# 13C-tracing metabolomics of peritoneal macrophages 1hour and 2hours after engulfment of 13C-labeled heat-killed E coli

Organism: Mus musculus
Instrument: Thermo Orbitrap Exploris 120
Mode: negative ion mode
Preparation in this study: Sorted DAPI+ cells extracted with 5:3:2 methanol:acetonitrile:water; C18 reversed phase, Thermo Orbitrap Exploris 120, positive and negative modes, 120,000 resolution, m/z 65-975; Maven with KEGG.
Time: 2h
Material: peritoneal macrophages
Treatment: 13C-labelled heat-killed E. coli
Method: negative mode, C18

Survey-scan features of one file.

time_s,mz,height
127,406.307,1.6e5
127,385.171,1.6e5
127,327.218,1.6e5
127,804.612,1.6e5
127,384.175,1.4e5
127,369.268,1.2e5
127,468.234,1.1e5
127,448.167,1.1e5
127,444.260,9.4e4
127,445.193,8.9e4
128,256.236,2.6e5
128,429.333,2.0e5
128,522.222,1.6e5
128,795.923,1.5e5
128,373.278,1.5e5
128,129.056,1.5e5
128,305.186,1.3e5
128,253.181,1.3e5
128,351.192,1.3e5
128,329.233,1.1e5
128,412.171,5.4e5
128,826.560,3.5e5
128,403.252,3.0e5
128,311.223,3.0e5
128,289.087,2.4e5
128,348.266,2.0e5
128,513.238,2.0e5
128,92.928,1.6e5
128,795.574,1.5e5
128,435.164,1.5e5
128,867.594,1.3e5
128,517.261,1.0e5
128,788.427,1.0e5
128,426.187,5.5e5
128,375.277,5.3e5
128,846.623,2.9e5
128,524.279,2.7e5
128,93.824,2.6e5
128,761.517,2.0e5
128,802.558,1.9e5
